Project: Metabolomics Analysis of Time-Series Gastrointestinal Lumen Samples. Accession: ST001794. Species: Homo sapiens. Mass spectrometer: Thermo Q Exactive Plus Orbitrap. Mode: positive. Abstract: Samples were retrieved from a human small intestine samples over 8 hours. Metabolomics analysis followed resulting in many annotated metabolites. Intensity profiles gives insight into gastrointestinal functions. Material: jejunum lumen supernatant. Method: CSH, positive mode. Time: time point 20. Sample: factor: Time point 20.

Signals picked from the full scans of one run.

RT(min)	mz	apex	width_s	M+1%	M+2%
10.43	708.826	9.9e4	9	-	-
10.43	839.713	1.8e5	9	75	-
10.43	196.181	1.7e5	28	-	-
10.44	196.160	1.6e5	14	-	-
10.44	566.891	1.6e5	9	-	-
10.44	834.759	1.3e5	4	-	-
10.44	228.197	9.0e4	9	-	-
10.45	422.328	1.3e5	4	-	-
10.45	223.217	9.8e4	5	-	-
10.45	252.233	9.5e4	7	-	-
10.46	121.029	1.1e5	4	-	-
10.46	214.110	3.2e5	7	-	-
10.46	159.027	1.5e5	20	-	-
10.46	196.220	1.1e5	3	-	-
10.46	160.032	9.6e4	2	-	-
10.46	776.814	9.5e4	7	-	-
10.47	210.059	1.7e5	10	-	-
10.49	478.845	1.7e5	5	-	-
10.49	141.139	1.2e5	4	-	-
10.49	157.992	9.6e4	10	-	-
10.50	140.127	1.1e5	5	-	-
10.50	177.022	1.0e5	4	-	-
10.50	450.342	1.1e5	4	-	-
10.51	214.113	2.5e5	9	-	-
10.51	394.294	1.0e5	7	-	-
10.51	817.672	9.9e4	5	-	-
10.51	196.222	9.7e4	7	-	-
10.51	285.291	9.4e4	5	-	-
10.52	490.872	1.4e5	12	-	-
10.52	796.742	2.0e5	4	-	-
10.52	161.007	9.5e4	4	-	-
10.53	801.697	2.7e5	5	52	-
10.53	196.162	1.4e5	7	-	-
10.54	449.156	1.0e5	9	-	-
10.54	824.771	9.3e4	3	-	-
10.55	214.106	5.2e5	138	-	-
10.55	548.469	1.1e5	4	-	-
10.55	532.860	9.3e4	23	-	-
10.56	827.713	2.8e5	10	60	-
10.56	198.179	1.5e5	2	-	-
10.56	198.197	1.3e5	5	-	-
10.56	142.004	4.2e5	10	-	-
10.56	187.058	2.7e5	292	-	-
10.56	448.352	1.2e5	3	-	-
10.56	227.956	1.2e5	6	-	-
10.56	188.129	1.0e5	3	-	-
10.56	221.044	9.0e4	7	-	-
10.58	228.234	9.6e4	14	-	-
10.59	480.843	1.2e5	2	-	-
10.59	233.122	1.0e5	6	-	-
10.59	214.075	5.3e5	2	-	-
10.59	822.758	2.5e5	5	52	-
10.60	367.337	3.0e5	5	18	-
10.60	1167.919	2.1e5	5	105	-
10.60	196.160	1.8e5	34	-	-
10.60	1532.290	1.2e5	2	123	-
10.61	214.068	2.9e5	9	-	-
10.61	385.348	2.8e5	5	-	-
10.62	856.780	5.3e5	5	-	-
10.62	214.106	4.9e5	8	-	-
10.62	853.729	2.3e5	8	57	-
10.62	799.695	2.1e5	5	-	-
10.62	180.103	1.3e5	7	-	-
10.62	257.169	1.1e5	10	-	-
10.62	848.774	2.0e5	5	-	-
10.62	795.618	1.6e5	5	-	-
10.62	422.328	1.5e5	2	-	-
10.62	844.768	1.1e5	3	-	-
10.63	180.160	1.4e5	3	-	-
10.63	874.789	1.0e5	4	-	-
10.63	217.099	9.2e4	23	-	-
10.64	666.839	1.7e5	4	-	-
10.64	900.806	1.0e5	2	-	-
10.65	879.745	1.8e5	6	66	-
10.65	225.197	2.2e5	62	-	-
10.65	198.197	1.4e5	9	-	-
10.65	398.899	1.1e5	3	-	-
10.65	802.814	9.8e4	26	-	-
10.66	214.152	3.2e5	5	-	-
10.66	905.761	1.6e5	5	-	-
10.66	130.165	1.1e5	3	-	-
10.67	385.380	2.0e5	5	-	-
10.67	319.245	1.2e5	6	-	-
10.67	811.761	9.6e4	8	-	-
10.68	196.120	1.1e5	20	-	-
10.68	178.135	1.5e5	4	-	-
10.68	381.300	9.7e4	4	-	-
10.69	214.113	2.3e5	11	-	-
10.69	702.866	1.6e5	14	-	-
10.70	197.168	1.3e5	47	-	-
10.70	228.197	1.0e5	3	-	-
10.71	620.512	1.3e5	2	-	-
10.71	302.142	1.2e5	5	-	-
10.71	372.048	1.2e5	2	-	-
10.71	1169.924	1.0e5	4	-	-
10.71	416.375	1.0e5	3	-	-
10.71	234.116	1.0e5	6	-	-
10.72	451.363	9.1e4	9	-	-
10.72	857.783	2.9e5	5	18	-
10.72	159.027	1.6e5	12	-	-
10.72	321.261	1.2e5	3	-	-
10.73	779.647	4.5e5	5	13	-
10.73	794.618	4.3e5	6	-	-
10.73	619.509	2.7e5	6	-	-
10.73	799.695	2.7e5	4	-	-
10.73	815.713	2.3e5	7	38	-
10.73	810.758	2.0e5	4	-	-
10.73	836.774	2.0e5	8	58	27
10.73	802.723	2.0e5	2	-	-
10.73	1532.287	1.1e5	4	-	-
10.73	838.840	9.8e4	3	-	-
10.74	489.895	9.9e4	4	-	-
10.75	828.748	1.4e5	4	-	-
10.75	172.207	3.0e5	292	-	-
10.75	130.165	9.0e4	2	-	-
10.78	841.729	2.0e5	7	-	-
10.78	372.048	9.6e4	7	-	-
10.79	142.004	3.7e5	7	-	-
10.79	158.064	1.1e5	15	-	-
10.80	844.802	1.1e5	3	-	-
10.81	158.020	1.4e5	3	-	-
10.81	278.894	1.2e5	4	-	-
10.81	682.809	1.0e5	8	-	-
10.82	237.077	1.9e5	13	-	-
10.82	210.059	1.3e5	9	-	-
10.82	776.815	1.2e5	5	-	-
10.82	352.247	1.9e5	9	-	-
10.82	214.116	1.8e5	3	-	-
10.82	214.061	1.4e5	4	-	-
10.82	215.151	1.1e5	18	-	-
10.82	257.169	1.1e5	5	-	-
10.82	198.237	9.8e4	13	-	-
10.84	227.956	1.1e5	5	-	-
10.85	448.352	1.2e5	6	-	-
10.85	694.834	1.1e5	5	-	-
10.85	867.745	1.1e5	6	-	-
10.85	130.154	9.1e4	4	-	-
10.85	852.804	1.2e5	4	-	-
10.85	634.879	9.9e4	6	-	-
10.86	294.940	4.5e5	232	-	-
10.86	845.703	2.2e5	4	63	-
10.86	894.852	1.2e5	4	-	-
10.87	824.774	4.4e5	5	55	24
10.87	624.851	1.4e5	3	-	-
10.87	908.867	1.3e5	2	32	-
10.87	1221.011	9.2e4	2	-	-
10.87	592.834	8.7e4	7	-	-
10.88	332.221	8.8e4	19	-	-
10.88	159.027	1.5e5	9	-	-
10.89	214.113	2.1e5	2	-	-
10.89	215.106	1.4e5	4	-	-
10.90	214.068	1.9e5	6	-	-
10.90	490.872	1.5e5	20	-	-
10.91	161.007	9.9e4	4	-	-
10.91	391.315	9.0e4	4	-	-
10.92	478.846	1.9e5	13	-	-
10.93	556.863	2.8e5	114	-	-
10.93	805.554	9.3e4	19	-	-
10.93	132.139	9.3e4	5	-	-
10.94	196.181	1.8e5	21	-	-
10.94	198.197	1.5e5	4	-	-
10.94	379.918	1.1e5	8	-	-
10.94	394.294	9.2e4	5	-	-
10.94	211.194	2.6e5	91	-	-
10.95	160.032	9.7e4	28	-	-
10.96	172.134	1.2e5	2	-	-
10.96	140.998	1.3e5	6	-	-
10.96	159.027	1.3e5	13	-	-
10.96	877.807	9.6e4	6	-	-
10.97	214.113	1.9e5	2	-	-
10.98	142.004	4.6e5	12	-	-
10.98	881.761	2.5e5	5	62	-
10.98	855.745	2.3e5	5	80	-
10.98	907.776	2.0e5	5	77	-
10.98	850.789	1.7e5	5	-	-
10.98	199.182	1.2e5	10	-	-
10.98	121.029	9.3e4	2	-	-
10.98	130.166	9.0e4	3	-	-
10.99	285.291	1.2e5	5	-	-
10.99	155.155	1.1e5	5	-	-
11.00	187.062	3.9e5	342	-	-
11.00	196.221	1.1e5	3	-	-
11.00	590.818	9.9e4	5	-	-
11.00	252.233	9.9e4	24	-	-
11.00	217.099	9.2e4	9	-	-
11.00	284.911	1.8e5	3	-	-
11.00	214.118	1.6e5	5	-	-
11.00	138.128	1.6e5	3	-	-
11.00	281.268	1.5e5	3	-	-
11.00	876.805	1.2e5	5	-	-
11.00	854.832	1.1e5	3	-	-
11.01	196.160	1.6e5	8	-	-
11.01	158.020	1.4e5	8	-	-
11.01	346.882	1.2e5	3	-	-
11.01	558.859	1.1e5	5	-	-
11.01	481.256	1.0e5	8	-	-
11.01	492.886	1.0e5	3	-	-
11.01	750.797	9.9e4	12	-	-
11.01	338.268	9.8e4	9	-	-
11.02	135.102	5.4e5	72	-	-
